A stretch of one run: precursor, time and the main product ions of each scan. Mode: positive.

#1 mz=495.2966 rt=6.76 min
m/z (Th)	relative abundance
493.2083	182
493.2636	192
495.2965	10000

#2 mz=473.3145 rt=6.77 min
m/z (Th)	relative abundance
249.0525	4641
250.0567	659
305.1184	5986
306.1197	1421
307.1125	488
361.1848	10000
362.1848	3374
363.1895	475
417.2493	2352
418.2515	482
470.3074	507

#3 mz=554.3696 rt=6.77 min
m/z (Th)	relative abundance
184.8642	500
229.1373	1196
283.2512	478
311.2831	544
437.1853	529
495.2904	500
551.3427	515
551.4967	1283
551.6322	1841
552.3726	544
552.5051	826
552.6360	536
554.3693	10000

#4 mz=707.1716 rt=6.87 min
m/z (Th)	relative abundance
95.0541	197
223.0453	221
225.0305	152
283.0436	187
299.0513	206
301.0421	223
355.0602	280
356.0593	280
357.0610	345
361.0158	156
372.0949	156
430.0924	206
537.4827	510
538.4866	228
705.3959	147
707.1707	10000

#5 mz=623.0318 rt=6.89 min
m/z (Th)	relative abundance
269.9225	543
287.9352	499
289.9320	696
290.9157	422
291.9254	390
329.9488	440
331.9437	1248
333.9390	403
351.9502	890
352.9351	409
353.9457	477
391.9676	402
393.9637	2264
413.9713	1365
415.9664	1492
455.9823	2049
457.9791	641
475.9900	2089
477.9850	3588
478.9796	420
540.0037	10000
541.0073	1034
558.0158	3367
623.0311	8934

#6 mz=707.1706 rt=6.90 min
m/z (Th)	relative abundance
167.0320	122
168.0330	96
223.0449	238
224.0452	126
225.0401	156
281.0423	132
284.9990	247
285.9981	106
286.9970	107
297.0736	93
299.0484	233
300.0514	120
301.0460	144
355.0604	388
356.0588	299
357.0588	455
358.0623	289
359.0224	282
360.0211	87
361.0177	85
362.0219	87
363.0150	82
371.0872	81
373.0758	104
373.0950	115
431.0807	130
537.4887	189
707.1703	10000

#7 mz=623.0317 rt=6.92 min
m/z (Th)	relative abundance
125.9641	375
287.9346	458
289.9296	682
290.9145	479
291.9261	408
329.9488	375
331.9446	1276
333.9377	452
351.9515	765
353.9471	553
373.9556	438
393.9631	1970
395.9578	413
411.9754	420
413.9705	1411
415.9661	1438
455.9821	1942
457.9789	552
475.9906	2355
477.9850	3841
540.0040	10000
541.0040	928
558.0153	3085
623.0309	8580

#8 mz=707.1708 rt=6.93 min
m/z (Th)	relative abundance
167.0353	90
223.0469	124
225.0392	159
226.9338	95
267.9849	91
286.0001	84
286.9904	107
297.0658	83
298.0706	100
299.0491	255
300.0488	163
301.0488	127
355.0589	516
356.0612	295
357.0567	609
359.0196	197
360.0177	136
361.0181	145
362.0185	125
373.0947	97
430.0793	118
431.0834	117
432.0779	112
495.2622	121
537.4883	133
551.3169	109
705.4838	85
707.1700	10000

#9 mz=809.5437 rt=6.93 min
m/z (Th)	relative abundance
319.2164	511
321.2231	218
483.2905	246
511.2843	2729
512.2924	811
535.2887	884
536.2844	230
615.4952	567
631.4952	426
633.5089	541
791.5318	6567
792.5343	3328
793.5417	915
794.5448	251
807.5262	5435
809.5413	10000

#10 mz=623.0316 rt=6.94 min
m/z (Th)	relative abundance
269.9228	418
289.9310	782
290.9144	414
291.9258	450
329.9471	387
331.9434	1219
351.9509	945
353.9474	490
373.9565	510
393.9633	2224
413.9715	1412
415.9664	1452
455.9828	2038
457.9795	659
475.9888	2036
477.9852	3805
540.0039	10000
541.0070	1034
558.0155	3032
623.0312	9350

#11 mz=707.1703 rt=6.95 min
m/z (Th)	relative abundance
149.0250	127
223.0441	246
225.0242	194
284.7973	115
284.9973	392
285.9926	215
286.9973	233
299.0471	151
301.0576	163
341.0099	148
355.0618	637
356.0603	148
357.0574	517
358.0587	273
359.0143	136
360.0145	211
362.0136	149
373.0920	120
374.0819	129
431.0723	258
495.2616	338
537.4891	273
551.3215	149
607.3868	276
663.4619	115
664.4644	185
707.1708	10000

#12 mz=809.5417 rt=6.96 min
m/z (Th)	relative abundance
279.2198	313
319.2141	740
339.2781	483
511.2865	2097
512.2885	397
551.2761	340
617.5126	455
618.5214	311
631.4944	666
632.4909	321
791.5303	3472
792.5355	1487
793.5366	494
807.5276	10000
809.5388	5186

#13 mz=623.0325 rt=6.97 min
m/z (Th)	relative abundance
125.9648	371
269.9227	387
287.9347	445
289.9309	659
290.9144	419
311.9352	373
329.9488	436
331.9436	1268
333.9394	379
351.9514	874
353.9456	444
373.9572	378
393.9633	2215
395.9588	461
413.9705	1417
415.9674	1335
455.9832	2165
457.9795	562
475.9894	2104
477.9857	3772
478.9818	436
540.0040	10000
541.0068	896
558.0148	3093
623.0314	8699

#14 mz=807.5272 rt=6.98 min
m/z (Th)	relative abundance
123.0890	136
239.2205	115
251.2219	116
279.2164	164
313.2618	420
319.2119	924
320.2191	230
337.2642	151
339.2797	454
353.2577	322
375.2443	129
483.2896	186
511.2871	1670
512.2881	464
535.2874	244
551.2794	259
575.4924	151
617.5122	560
618.5228	180
631.4912	739
632.5029	236
633.5021	181
673.5121	103
791.5317	2571
792.5356	1003
793.5424	233
805.5546	235
807.5258	10000

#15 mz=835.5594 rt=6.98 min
m/z (Th)	relative abundance
319.2126	557
509.3030	373
535.2861	944
537.2986	1760
538.3069	492
641.5076	522
657.5084	660
817.5494	5889
818.5486	2927
819.5497	938
831.5362	310
832.5300	863
833.5422	10000
835.5575	8018

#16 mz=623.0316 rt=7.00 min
m/z (Th)	relative abundance
125.9642	397
269.9242	439
287.9339	451
289.9313	744
290.9167	463
291.9253	564
329.9474	413
331.9439	1215
333.9391	390
351.9515	935
353.9474	544
373.9568	472
393.9626	2441
395.9593	439
413.9700	1478
415.9681	1386
455.9836	2143
457.9802	519
475.9893	2138
477.9854	3955
478.9820	463
540.0039	10000
541.0057	729
558.0140	3529
559.0212	402
623.0313	8744

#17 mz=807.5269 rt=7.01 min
m/z (Th)	relative abundance
95.0541	221
123.0895	163
198.9540	145
251.2200	281
279.2184	1301
280.2210	160
319.2148	1153
320.2173	341
339.2798	1710
340.2820	205
353.2610	1292
354.2679	218
483.2826	163
511.2838	1205
512.2897	286
551.2806	400
575.4987	152
617.5145	1985
618.5156	598
631.4880	625
632.4843	278
632.5214	224
791.5339	1311
792.5350	745
793.5191	213
805.3653	145
805.5693	552
807.5270	10000

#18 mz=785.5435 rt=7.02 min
m/z (Th)	relative abundance
113.0666	566
124.0596	372
135.0905	444
137.1078	516
184.0453	378
184.8677	389
187.1261	400
194.9836	1993
223.1503	505
251.2258	539
261.2096	611
279.2177	4470
280.2221	661
313.2623	10000
314.2661	1732
353.2610	4341
354.2657	1149
591.4969	7773
592.4987	2698
593.5062	389
783.1921	555

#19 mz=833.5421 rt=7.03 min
m/z (Th)	relative abundance
242.8347	98
283.0065	93
319.2159	570
339.2796	242
375.2407	169
533.2722	161
535.2879	426
536.2896	155
537.3041	1086
538.3069	213
551.2836	492
551.4989	88
552.2806	149
641.5119	135
657.5085	597
658.5085	213
659.5106	211
660.5242	87
685.4373	106
699.5165	190
735.4630	101
817.5451	2313
818.5500	995
819.5603	249
829.5024	87
830.5148	389
831.5217	200
833.5438	10000

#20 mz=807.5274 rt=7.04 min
m/z (Th)	relative abundance
81.0364	131
109.0724	219
123.0903	140
167.1221	107
251.2247	156
265.2348	125
279.2177	1138
280.2210	233
313.2603	171
319.2151	983
320.2203	119
339.2798	1401
340.2834	371
353.2592	881
354.2663	224
511.2844	908
512.2883	319
551.2785	287
551.5040	105
592.4977	128
613.4829	102
617.5108	1703
618.5228	394
631.4901	995
632.4985	197
791.5275	201
805.5607	317
807.5290	10000

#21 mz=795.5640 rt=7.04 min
m/z (Th)	relative abundance
121.0740	268
171.0406	382
279.2209	173
313.2629	170
319.2178	222
321.2255	168
325.2286	334
339.2786	236
353.2905	297
437.1857	226
497.3059	891
498.3109	244
527.4788	217
539.3180	468
601.5177	755
602.5134	210
603.5325	163
619.5333	580
620.5345	278
634.5222	219
793.5451	1608
795.5643	10000

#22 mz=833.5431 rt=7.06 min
m/z (Th)	relative abundance
283.0067	163
313.2640	132
319.2133	468
320.2196	134
375.2454	171
507.2958	173
537.3010	693
537.4863	142
538.2985	165
551.2821	425
552.2791	240
657.5045	620
658.5156	407
817.5518	451
818.5496	394
830.5155	201
831.5131	279
833.5419	10000

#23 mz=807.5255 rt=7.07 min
m/z (Th)	relative abundance
123.0916	411
251.2217	748
279.2193	3818
319.2122	1109
320.2160	376
339.2793	4141
340.2788	818
353.2596	4080
354.2635	667
511.2862	1370
551.2830	587
617.5090	4817
618.5169	873
631.4896	1134
632.4950	411
791.5269	502
804.5240	346
805.5773	421
807.5278	10000

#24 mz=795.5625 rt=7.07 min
m/z (Th)	relative abundance
319.2154	1140
339.2874	457
497.3032	1517
498.3084	727
617.5054	540
618.5298	329
633.5089	413
664.4663	339
792.5079	349
793.4160	383
793.5496	10000
795.5609	9741

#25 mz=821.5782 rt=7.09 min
m/z (Th)	relative abundance
137.1054	182
145.0283	160
184.8687	140
319.2150	451
321.2287	158
523.3210	1613
523.4766	441
524.3231	347
524.4684	199
537.3069	132
539.3131	638
540.3228	225
685.4414	204
805.5487	229
819.5587	3184
821.5778	10000

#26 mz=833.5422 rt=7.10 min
m/z (Th)	relative abundance
283.0035	253
284.8027	335
319.2137	755
537.3068	823
551.2859	442
657.5185	388
658.5151	264
699.5139	449
817.5408	538
831.5892	253
833.5427	10000

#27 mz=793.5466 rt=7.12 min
m/z (Th)	relative abundance
109.0738	320
123.0894	270
151.1242	360
163.1268	332
171.0444	885
279.2186	991
280.2245	430
313.2578	557
319.2120	828
339.2792	2012
340.2851	602
353.2607	1381
497.3042	1901
498.3091	496
537.3000	438
617.5179	2217
618.5171	885
631.4998	463
791.3682	344
793.5462	10000

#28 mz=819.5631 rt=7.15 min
m/z (Th)	relative abundance
284.8051	271
319.2154	660
320.2202	196
321.2338	305
340.2863	232
354.2573	180
523.3189	1372
523.4737	204
524.3210	256
537.2983	478
538.3004	188
539.3158	323
591.5076	175
619.5302	219
657.5077	219
658.5027	211
816.7341	264
819.5645	10000

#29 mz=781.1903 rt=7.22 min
m/z (Th)	relative abundance
122.0672	158
167.0345	158
223.0494	363
225.0279	236
281.0354	255
284.9919	191
285.9959	189
287.0003	283
299.0535	878
300.0508	276
301.0500	533
344.0029	262
355.0601	981
356.0601	736
357.0592	807
358.0586	352
359.0155	424
359.0610	158
360.0164	382
361.0144	330
362.0147	243
371.0951	373
373.0862	262
374.0899	175
429.0852	156
551.3226	191
607.3885	234
781.1913	10000

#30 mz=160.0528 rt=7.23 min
m/z (Th)	relative abundance
103.0246	585
105.0404	753
115.0271	683
117.0286	2028
130.0391	10000
131.0444	1046
132.0538	2996
142.0400	927
143.0486	2118
160.0529	4390

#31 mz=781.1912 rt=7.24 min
m/z (Th)	relative abundance
124.0583	214
149.0209	182
167.0344	303
223.0469	385
224.0473	231
225.0268	321
281.0367	166
284.9965	430
286.0003	262
286.9921	300
299.0502	765
300.0489	329
301.0519	499
341.0073	211
342.0028	175
355.0595	899
356.0623	750
357.0580	740
358.0619	507
359.0202	410
360.0166	285
361.0179	544
372.0911	353
373.0896	504
375.0732	160
429.0795	184
430.0785	184
781.1922	10000

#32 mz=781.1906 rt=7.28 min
m/z (Th)	relative abundance
73.0137	206
124.0594	165
149.0197	182
167.0324	192
190.8751	153
223.0463	448
224.0507	223
225.0399	274
284.9984	666
285.9999	209
286.9924	240
299.0498	977
300.0477	343
301.0437	413
355.0595	1012
356.0598	711
357.0588	978
358.0633	240
359.0220	554
360.0226	360
361.0189	613
371.0880	218
372.0937	163
373.0876	261
430.0828	291
431.0804	267
445.1132	170
781.1907	10000

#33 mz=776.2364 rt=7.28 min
m/z (Th)	relative abundance
167.0332	1169
194.9855	797
223.0467	3398
224.0475	789
225.0273	1628
239.0769	636
266.9878	887
281.0365	1586
284.9961	2798
286.0012	922
297.0702	1389
299.0479	4736
300.0471	2048
301.0426	895
341.0052	966
355.0602	10000
356.0610	2920
357.0598	2449
358.0600	644
359.0183	4187
360.0187	1307
371.0912	2681
372.0888	844
373.0888	824
415.0306	612
429.0832	2155
430.0832	1373
445.1111	683

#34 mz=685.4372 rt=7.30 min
m/z (Th)	relative abundance
685.4379	10000

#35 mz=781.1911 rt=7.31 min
m/z (Th)	relative abundance
73.0124	310
122.0694	239
124.0599	276
149.0196	318
167.0353	297
223.0460	623
224.0506	428
225.0395	355
284.9955	523
285.9933	287
286.9968	645
299.0503	1078
300.0465	471
301.0450	384
355.0625	718
356.0606	1123
357.0586	941
358.0634	260
359.0191	481
360.0237	297
361.0167	699
362.0168	313
371.0890	502
372.0920	323
373.0918	318
431.0836	316
551.3232	476
781.1884	10000

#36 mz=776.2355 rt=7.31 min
m/z (Th)	relative abundance
167.0342	757
194.9821	845
223.0462	3738
224.0468	609
225.0261	1197
226.0262	1035
266.9879	737
281.0378	1488
284.7837	595
284.9962	3577
285.9966	548
297.0721	609
299.0481	3779
300.0515	1068
301.0450	1068
341.0041	1691
355.0616	10000
356.0610	2576
357.0559	1677
359.0171	3042
360.0208	1731
361.0151	818
371.0916	2981
372.0964	737
373.0869	1035
429.0877	1630
430.0857	920
431.0831	798

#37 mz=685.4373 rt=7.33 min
m/z (Th)	relative abundance
311.2839	77
685.4378	10000

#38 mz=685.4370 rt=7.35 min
m/z (Th)	relative abundance
311.2837	97
685.4367	10000

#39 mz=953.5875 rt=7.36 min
m/z (Th)	relative abundance
339.2841	330
429.0819	233
509.2688	280
615.4860	239
671.3353	248
699.3448	226
791.5342	2463
792.5406	1144
793.5303	314
950.5761	380
953.5853	10000

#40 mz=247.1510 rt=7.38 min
m/z (Th)	relative abundance
107.0308	1014
120.0533	523
124.0597	10000
125.0631	425
148.0630	2539
149.0663	332
154.0498	459
165.0897	879

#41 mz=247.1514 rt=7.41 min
m/z (Th)	relative abundance
83.0260	343
107.0307	334
120.0542	590
124.0599	10000
125.0620	648
148.0629	2239
149.0667	354
165.0912	1036

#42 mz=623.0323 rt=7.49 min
m/z (Th)	relative abundance
289.9312	819
290.9158	419
311.9378	403
331.9434	1158
351.9498	840
353.9468	623
393.9633	2031
395.9600	424
413.9711	1299
415.9658	1518
455.9821	2012
457.9813	464
475.9901	2043
477.9850	3927
540.0038	10000
541.0081	669
558.0145	3118
623.0317	8888

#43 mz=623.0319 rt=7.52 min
m/z (Th)	relative abundance
269.9249	434
287.9342	380
289.9330	699
291.9254	370
331.9430	1231
333.9394	475
351.9538	858
353.9474	445
373.9569	386
393.9635	2371
413.9712	1318
415.9662	1229
455.9832	1932
457.9760	710
475.9910	1905
477.9861	3570
540.0044	10000
541.0082	909
558.0148	3090
623.0312	8204

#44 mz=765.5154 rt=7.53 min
m/z (Th)	relative abundance
107.9382	191
198.9548	139
311.2488	332
339.2793	421
437.1850	226
483.2510	944
484.2558	275
509.2655	275
510.2689	150
511.2882	560
537.3027	726
538.3094	195
589.4798	722
590.4766	236
593.5511	152
762.4829	490
763.4973	201
765.5143	10000

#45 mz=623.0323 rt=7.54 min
m/z (Th)	relative abundance
125.9651	388
269.9221	498
287.9369	381
289.9316	722
290.9161	416
291.9255	384
309.9391	445
311.9349	388
331.9432	976
333.9393	443
351.9497	1064
353.9465	402
373.9560	389
393.9629	2175
395.9600	474
413.9722	1350
415.9660	1256
455.9825	1975
457.9792	683
475.9906	2560
477.9863	3471
540.0035	10000
541.0063	803
558.0159	2769
623.0313	8909

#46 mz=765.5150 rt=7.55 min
m/z (Th)	relative abundance
265.2392	97
311.2471	445
312.2577	150
339.2797	300
439.2644	111
483.2535	1020
484.2590	258
509.2709	395
511.2842	567
512.2977	133
537.2976	599
575.5021	299
576.5123	145
589.4822	611
590.4876	200
762.4847	663
763.5005	257
765.5146	10000

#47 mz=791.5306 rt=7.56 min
m/z (Th)	relative abundance
194.9850	140
199.0022	131
311.2437	118
313.2600	144
339.2786	207
481.2706	128
497.3092	154
505.2431	202
506.2394	185
509.2660	1438
510.2724	359
531.2453	107
531.2737	110
537.3003	723
538.3091	443
539.3079	128
615.4991	337
616.4933	138
787.4960	372
788.4985	1428
789.5077	576
791.5317	10000

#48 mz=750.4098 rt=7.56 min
m/z (Th)	relative abundance
709.3820	10000
710.3867	4812
711.3807	5010
712.3812	2020
713.3817	477

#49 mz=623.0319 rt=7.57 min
m/z (Th)	relative abundance
269.9224	444
289.9290	766
290.9156	523
331.9438	1533
351.9513	922
353.9456	525
371.9624	404
373.9569	446
393.9619	2582
395.9600	407
413.9693	1587
415.9655	1399
455.9839	1902
457.9775	562
475.9886	2696
477.9849	3628
478.9869	501
540.0043	10000
541.0061	845
558.0148	3367
623.0311	9010

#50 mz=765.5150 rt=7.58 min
m/z (Th)	relative abundance
95.0553	70
97.0714	94
101.0402	79
307.2088	100
311.2483	347
312.2526	58
339.2792	337
340.2876	93
439.2553	71
455.2534	148
467.2986	68
481.2752	86
483.2538	1022
484.2573	218
509.2678	292
510.2772	177
511.2838	598
512.2942	141
537.3032	734
538.3083	126
575.5029	163
589.4797	432
590.4816	224
593.5362	57
631.4791	64
762.4909	173
763.5342	94
765.5153	10000

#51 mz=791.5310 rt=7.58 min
m/z (Th)	relative abundance
171.0390	63
311.2474	129
339.2805	163
447.2846	61
466.2654	56
481.2711	124
505.2392	105
506.2443	136
509.2696	1312
509.3528	85
510.2701	367
511.2816	120
512.2991	61
531.2490	57
533.2707	127
537.3017	875
538.3008	153
539.3146	87
559.2903	100
615.4924	349
616.5012	165
657.5041	103
787.4989	292
788.5021	1257
789.5042	284
789.5694	82
791.5304	10000

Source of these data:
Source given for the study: Skin microbe isolates
MS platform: impact HD
Preparation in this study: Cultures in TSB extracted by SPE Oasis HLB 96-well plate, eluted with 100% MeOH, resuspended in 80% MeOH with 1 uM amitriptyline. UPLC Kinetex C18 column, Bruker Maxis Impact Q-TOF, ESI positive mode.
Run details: setting: human skin isolate; medium: TSB; extract: SPE HLB, 100% MeOH elution; material: culture extract of skin isolate
Study: Human Skin Microbiome Isolates
Keywords: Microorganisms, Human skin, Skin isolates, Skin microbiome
